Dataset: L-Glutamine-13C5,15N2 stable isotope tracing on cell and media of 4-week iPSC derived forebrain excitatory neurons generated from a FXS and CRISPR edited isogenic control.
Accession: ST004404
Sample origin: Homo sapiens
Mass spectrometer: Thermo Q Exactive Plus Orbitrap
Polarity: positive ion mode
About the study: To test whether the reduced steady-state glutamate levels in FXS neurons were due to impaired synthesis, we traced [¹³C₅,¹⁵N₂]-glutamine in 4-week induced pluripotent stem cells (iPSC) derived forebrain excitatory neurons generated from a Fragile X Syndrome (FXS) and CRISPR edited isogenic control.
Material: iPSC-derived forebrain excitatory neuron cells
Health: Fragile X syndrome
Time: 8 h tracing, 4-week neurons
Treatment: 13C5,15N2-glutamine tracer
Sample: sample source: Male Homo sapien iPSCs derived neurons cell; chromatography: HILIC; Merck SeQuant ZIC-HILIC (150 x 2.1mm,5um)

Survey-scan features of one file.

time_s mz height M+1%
647 276.964 1.2e5 -
647 292.942 5.8e4 -
647 401.869 5.5e4 -
647 391.958 5.4e4 -
647 470.881 5.3e4 -
647 257.932 5.1e4 -
647 170.081 4.6e4 -
647 383.217 4.2e4 -
648 309.040 1.4e5 -
648 405.913 1.2e5 -
648 158.912 8.8e4 -
648 126.103 5.9e4 -
648 182.081 5.5e4 -
648 424.945 4.6e4 -
648 212.165 4.1e4 -
648 264.108 4.1e4 -
648 314.269 4.0e4 -
648 238.180 3.6e4 -
650 268.177 1.8e5 -
650 214.099 1.1e5 -
650 246.134 1.1e5 -
650 294.154 1.1e5 -
650 212.104 7.2e4 -
650 74.095 7.1e4 -
650 213.094 6.7e4 -
650 301.937 4.8e4 -
650 166.123 4.7e4 -
650 258.110 4.7e4 -
650 297.897 4.5e4 -
651 388.181 1.4e5 -
651 140.038 1.2e5 -
651 164.128 1.2e5 -
651 257.153 1.1e5 -
651 212.106 8.4e4 -
651 193.108 6.3e4 -
651 133.076 4.8e4 -
651 192.102 4.7e4 -
651 180.113 3.4e4 -
653 335.145 2.9e5 19
653 353.155 2.9e5 18
653 202.997 2.0e5 -
653 153.102 1.1e5 -
653 303.902 6.5e4 -
653 188.092 6.0e4 -
653 429.102 5.8e4 -
653 246.021 4.8e4 -
653 159.100 4.2e4 -
653 191.179 4.2e4 -
653 374.049 3.9e4 -
653 209.190 3.6e4 -
654 86.097 1.0e6 -
654 164.921 3.4e5 -
654 224.979 2.0e5 -
654 429.114 1.4e5 -
654 240.957 8.5e4 -
654 375.137 7.4e4 -
654 270.148 7.4e4 -
654 262.128 6.0e4 -
654 175.123 5.1e4 -
654 105.070 4.8e4 -
654 93.045 4.7e4 -
654 223.169 4.3e4 -
655 273.144 2.9e5 -
655 223.945 1.1e5 -
655 451.096 9.0e4 -
655 180.894 7.7e4 -
655 222.911 6.8e4 -
655 335.181 6.7e4 -
655 263.160 5.4e4 -
655 214.144 4.4e4 -
655 116.090 3.7e4 -
657 225.123 8.6e4 -
657 204.913 7.7e4 -
657 292.158 6.0e4 -
657 162.097 6.0e4 -
657 530.274 5.8e4 -
658 520.254 2.0e5 -
658 271.143 7.7e4 -
658 429.150 7.4e4 -
658 183.113 5.3e4 -
658 173.165 4.9e4 -
658 184.133 4.6e4 -
658 311.269 4.3e4 -
658 113.060 4.1e4 -
658 150.027 4.0e4 -
660 347.121 2.4e5 -
660 164.107 4.8e4 -
660 369.103 4.4e4 -
660 142.142 3.9e4 -
661 353.129 3.6e5 12
661 249.144 7.3e4 -
661 393.109 5.7e4 -
661 161.128 5.1e4 -
661 175.108 4.2e4 -
664 250.051 3.2e5 -
664 178.059 1.6e5 -
664 313.175 6.6e4 -
664 285.079 6.3e4 -
664 281.164 5.9e4 -
664 192.102 5.3e4 -
664 120.102 4.9e4 -
664 228.123 4.5e4 -
664 186.149 4.0e4 -
666 232.118 1.0e5 -
666 263.085 7.1e4 -
666 542.235 4.5e4 -
666 99.100 4.4e4 -
666 181.122 3.5e4 -
667 117.091 4.0e4 -
668 177.123 6.5e4 -
668 157.989 4.8e4 -
668 117.139 4.6e4 -
668 105.063 4.6e4 -
668 259.140 4.6e4 -
668 270.148 3.9e4 -
668 381.079 3.7e4 -
670 180.113 4.6e4 -
670 266.080 4.4e4 -
670 600.283 4.2e4 -
670 150.066 4.1e4 -
670 133.086 3.5e4 -
671 223.954 7.3e4 -
671 111.044 5.4e4 -
671 110.097 4.9e4 -
671 89.060 4.3e4 -
671 177.113 4.1e4 -
671 168.123 4.1e4 -
673 365.105 2.0e5 -
673 260.072 9.1e4 -
673 160.116 5.0e4 -
673 398.232 5.0e4 -
673 183.975 4.8e4 -
673 217.950 4.5e4 -
673 154.990 4.1e4 -
673 158.986 3.9e4 -
673 159.100 3.5e4 -
674 200.165 4.9e4 -
674 230.175 3.3e4 -
676 203.007 1.2e5 -
676 165.071 9.0e4 -
676 222.921 5.2e4 -
676 165.113 4.8e4 -
676 140.021 4.7e4 -
676 471.218 4.2e4 -
677 127.087 6.9e5 -
677 142.948 1.6e5 -
677 235.080 5.1e4 -
677 212.085 4.5e4 -
677 242.999 4.2e4 -
677 214.144 4.1e4 -
679 313.016 8.1e4 -
679 173.165 4.8e4 -
679 160.901 4.4e4 -
679 183.113 3.8e4 -
680 137.065 8.3e4 -
680 173.092 5.1e4 -
680 195.138 4.8e4 -
680 374.903 4.3e4 -
680 155.093 4.1e4 -
681 220.925 7.8e4 -
681 185.165 4.9e4 -
681 188.092 4.7e4 -
681 127.061 3.7e4 -
681 141.077 3.7e4 -
683 221.023 6.5e4 -
683 124.004 4.3e4 -
684 234.185 6.7e4 -
684 144.077 5.1e4 -
684 279.101 4.7e4 -
684 274.057 3.9e4 -
684 133.101 3.4e4 -
686 117.091 5.6e4 -
686 192.138 5.2e4 -
686 215.158 4.7e4 -
686 206.190 4.0e4 -
687 297.242 4.6e4 -
689 164.930 1.4e5 -
689 163.112 8.1e4 -
689 172.170 6.9e4 -
689 78.956 5.6e4 -
689 429.279 5.4e4 -
689 177.090 4.5e4 -
689 168.069 4.1e4 -
689 135.067 4.1e4 -
689 153.091 3.9e4 -
689 177.061 3.5e4 -
689 142.061 3.4e4 -
690 83.061 9.0e5 -
690 275.160 5.8e4 -
690 182.118 4.3e4 -
690 129.055 4.3e4 -
690 365.207 3.4e4 -
692 323.181 1.1e5 -
692 122.085 3.9e4 -
692 195.088 3.8e4 -
692 113.060 3.6e4 -
692 115.076 3.4e4 -
693 133.097 6.2e5 -
693 261.145 5.8e4 -
693 150.027 4.6e4 -
